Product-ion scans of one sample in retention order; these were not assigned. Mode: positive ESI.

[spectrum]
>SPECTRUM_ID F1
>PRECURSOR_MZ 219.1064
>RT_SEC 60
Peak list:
98.1065=136
124.0772=117
128.9427=122
136.9305=195
144.0647=117
145.0812=166
160.8829=151
176.0580=127
176.9878=117
177.0429=112
194.9388=176
197.9410=171
217.1013=999
219.1064=395

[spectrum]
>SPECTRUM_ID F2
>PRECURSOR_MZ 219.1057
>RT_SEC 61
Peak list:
90.0552=236
98.9969=166
136.9249=129
183.0360=242
184.0974=134
194.9461=172
197.0135=188
212.9554=145
217.1058=999
219.1056=317

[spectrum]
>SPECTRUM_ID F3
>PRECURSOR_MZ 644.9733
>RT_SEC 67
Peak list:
316.8229=843
380.0691=749
421.0304=562
475.4239=905
513.1863=780
516.8312=843
527.7132=562
564.1160=531
565.7268=999
605.7901=749

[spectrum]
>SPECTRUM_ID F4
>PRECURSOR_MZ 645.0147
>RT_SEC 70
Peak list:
83.0212=713
214.8615=594
276.0065=856
276.9884=642
306.9688=476
319.0955=594
361.7103=594
430.9700=594
466.8875=381
473.8243=547
602.0206=594
643.4337=594
645.0239=999

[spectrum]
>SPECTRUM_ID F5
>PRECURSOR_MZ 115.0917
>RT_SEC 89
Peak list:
79.0524=999
115.0930=999

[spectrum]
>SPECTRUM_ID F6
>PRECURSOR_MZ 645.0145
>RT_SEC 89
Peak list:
250.8689=510
320.8923=347
363.8196=387
378.9981=367
454.8765=347
477.3591=449
492.9166=571
510.8824=877
569.0104=449
573.6882=408
590.6002=490
622.0119=612
631.6793=367
642.0045=530
643.1921=530
645.0224=999

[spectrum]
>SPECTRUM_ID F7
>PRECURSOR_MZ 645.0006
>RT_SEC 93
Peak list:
218.1050=200
260.8807=315
306.0170=999
335.8962=252
355.0717=315
412.8724=326
434.9115=179
489.0730=263
494.6046=252
499.2980=179
546.7952=315
562.7661=305
567.9240=189
577.8459=221
595.8135=189
644.9991=999

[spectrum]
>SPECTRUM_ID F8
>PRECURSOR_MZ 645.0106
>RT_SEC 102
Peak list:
175.0401=500
265.0379=250
331.8252=445
351.1204=326
382.2263=228
396.1263=239
402.8188=326
430.7890=250
494.9559=293
559.2694=326
570.5968=250
579.5433=195
587.4243=206
596.7865=521
600.9536=315
621.9037=271
641.4549=391
645.0161=999

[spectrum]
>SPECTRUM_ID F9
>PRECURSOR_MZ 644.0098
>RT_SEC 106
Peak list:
208.0266=56
230.9060=64
238.8962=43
278.9592=59
290.0866=56
304.9983=48
349.9171=82
415.7886=56
465.8893=69
519.3375=61
524.0125=69
538.6343=66
600.8482=54
602.9938=48
635.6755=117
641.1600=54
642.0125=79
644.0076=999

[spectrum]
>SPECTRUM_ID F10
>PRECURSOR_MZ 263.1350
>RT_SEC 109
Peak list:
89.0606=43
134.9028=39
154.9418=49
163.1413=61
168.9175=55
230.9336=57
237.0818=61
238.0616=33
238.9763=53
239.8944=49
253.0585=55
256.9436=61
259.9978=57
261.0915=120
261.1308=999
263.1327=203

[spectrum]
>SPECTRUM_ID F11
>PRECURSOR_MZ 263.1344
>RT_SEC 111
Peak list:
114.0199=33
120.9816=38
183.1020=30
217.0495=26
256.8827=23
260.9267=20
261.1307=999
263.1315=320

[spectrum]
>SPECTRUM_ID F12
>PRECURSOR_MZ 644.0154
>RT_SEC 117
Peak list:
137.0548=74
224.8776=68
232.9213=81
247.0124=106
288.8748=71
376.8325=61
383.0421=103
385.1690=74
423.6985=187
451.9799=77
455.1278=74
494.9700=77
510.0076=84
564.8583=77
579.0241=71
635.4275=135
641.5048=81
644.0126=999

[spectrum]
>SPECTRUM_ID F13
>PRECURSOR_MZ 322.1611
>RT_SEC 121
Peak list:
102.0555=72
180.0489=66
183.0225=72
185.1270=61
186.0926=64
189.0939=56
200.1111=82
204.0665=64
207.0461=90
214.9908=66
230.0313=90
236.9622=111
282.9261=69
282.9914=85
303.1413=999
304.1439=109
320.3634=69
322.1600=257

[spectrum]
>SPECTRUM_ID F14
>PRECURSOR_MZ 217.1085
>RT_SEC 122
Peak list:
133.9249=462
144.0775=351
167.1027=518
180.8697=666
194.9466=777
197.0676=999
200.1249=296

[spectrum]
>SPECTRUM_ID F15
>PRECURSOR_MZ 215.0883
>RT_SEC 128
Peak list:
100.9923=40
149.9381=101
153.0830=32
215.0885=999

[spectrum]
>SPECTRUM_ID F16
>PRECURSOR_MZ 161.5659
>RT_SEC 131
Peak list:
91.0214=119
97.0658=172
115.9772=153
126.0443=339
130.0499=91
137.0142=134
139.0517=999
139.9822=91
145.0218=177
148.0290=115
148.0560=593
152.0624=220

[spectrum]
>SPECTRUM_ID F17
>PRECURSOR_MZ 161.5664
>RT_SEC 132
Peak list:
100.9892=97
120.9800=161
121.0289=64
126.0447=189
133.0609=77
135.0484=113
139.0511=999
139.8442=93
145.0163=209
148.0572=342
148.1110=121
152.9824=117

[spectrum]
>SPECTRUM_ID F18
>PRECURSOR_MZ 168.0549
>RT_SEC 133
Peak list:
79.0544=44
80.0583=46
84.9596=504
91.0208=35
125.9848=76
126.0371=96
139.0511=454
143.0014=94
143.9630=44
143.9934=109
145.0139=52
149.0184=50
150.0240=41
151.0248=50
163.0322=96
168.0531=999

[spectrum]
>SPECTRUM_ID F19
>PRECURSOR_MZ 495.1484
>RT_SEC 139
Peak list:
90.9752=84
127.0704=104
140.0705=130
175.1492=104
205.0430=97
262.0702=84
303.1183=84
305.1451=84
308.1714=97
310.9747=81
333.0043=107
365.1099=91
375.1880=143
382.9384=101
394.2760=81
432.2124=88
470.4975=110
495.1505=999

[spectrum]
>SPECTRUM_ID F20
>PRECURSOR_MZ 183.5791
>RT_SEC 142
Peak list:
81.0687=121
97.9671=82
104.0331=107
114.9635=99
123.0929=82
126.0427=104
139.0512=287
142.9748=84
145.0176=175
148.0567=163
159.9727=90
160.0555=118
161.0636=999
161.1567=68
162.0699=211
163.0247=402
177.9776=70
181.0434=84

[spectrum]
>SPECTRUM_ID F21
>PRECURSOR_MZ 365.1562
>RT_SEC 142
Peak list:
305.1576=112
363.1616=999
365.1575=84

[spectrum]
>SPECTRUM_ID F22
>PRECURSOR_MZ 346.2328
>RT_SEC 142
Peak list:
89.0588=402
133.0850=404
134.0889=39
177.1110=175
178.1142=29
221.1381=45
239.1500=34
283.1742=34
327.2004=999
328.2038=285
329.2068=35
344.2291=46

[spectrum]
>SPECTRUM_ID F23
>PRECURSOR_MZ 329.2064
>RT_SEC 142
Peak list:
87.0432=20
89.0588=916
90.0619=50
107.0701=34
133.0849=999
134.0880=84
177.1107=355
178.1165=31
195.1235=29
221.1358=91
239.1503=40
283.1747=68
327.2002=977
329.2072=47

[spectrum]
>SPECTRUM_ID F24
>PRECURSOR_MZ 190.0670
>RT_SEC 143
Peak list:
113.0356=49
126.0461=107
127.0414=56
135.0344=51
139.0504=123
139.9793=68
148.0529=51
149.0560=53
155.0492=60
161.0641=284
163.0289=43
172.0972=32
176.0000=85
178.0077=60
181.0342=60
183.1107=53
183.9653=37
190.0675=999

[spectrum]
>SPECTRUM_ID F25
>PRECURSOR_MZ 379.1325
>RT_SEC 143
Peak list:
116.9957=38
151.0282=69
206.1210=50
207.0489=85
219.8574=57
228.2082=39
229.0582=51
233.0730=139
245.1445=45
260.9207=53
267.0441=42
277.0756=105
311.9167=51
319.1364=134
321.1270=48
377.0881=51
377.1407=999
379.1274=875

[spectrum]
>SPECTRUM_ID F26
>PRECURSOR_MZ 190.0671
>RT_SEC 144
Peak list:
117.0395=80
126.0422=76
129.0527=78
139.0529=65
143.0834=43
145.0190=54
148.0548=65
161.0656=333
165.0006=50
168.0543=164
175.0665=65
181.0355=108
190.0668=999

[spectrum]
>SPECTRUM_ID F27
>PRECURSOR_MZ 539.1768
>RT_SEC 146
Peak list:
130.0426=110
154.0108=116
183.0595=113
191.1755=93
214.9139=64
238.9922=93
291.0218=84
313.1989=71
317.1743=81
330.8677=97
355.1849=64
393.0805=74
419.2321=142
420.2187=93
473.0690=97
490.0103=87
494.8577=71
539.1699=999

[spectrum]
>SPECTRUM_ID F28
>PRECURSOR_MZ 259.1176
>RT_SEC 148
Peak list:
109.0674=92
155.0143=129
156.0805=55
166.0227=74
173.0168=45
241.0827=103
259.1154=999

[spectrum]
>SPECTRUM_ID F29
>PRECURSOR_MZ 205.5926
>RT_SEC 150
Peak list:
92.0472=76
124.9671=68
126.0429=121
138.0483=85
139.0525=148
145.0143=250
146.0226=95
148.0553=313
156.0106=93
161.0640=787
163.0296=248
171.0511=80
181.0334=97
183.0771=999
184.0774=74
189.0440=413
189.9945=104
202.9996=76

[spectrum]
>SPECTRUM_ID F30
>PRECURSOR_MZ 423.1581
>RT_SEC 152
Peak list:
87.0383=29
210.9041=29
215.0597=37
229.2024=32
235.0758=37
248.0857=28
251.0728=50
277.0968=36
291.1136=33
291.9836=32
321.1173=43
335.1368=48
347.9304=38
363.1626=67
365.1469=31
366.1613=54
421.1688=999
423.1537=817

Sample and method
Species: Homo sapiens
Instrument: maXis
Study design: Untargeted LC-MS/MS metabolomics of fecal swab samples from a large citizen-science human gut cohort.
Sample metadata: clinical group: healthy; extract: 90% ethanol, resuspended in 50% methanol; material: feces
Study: AmericanGut3K dataset
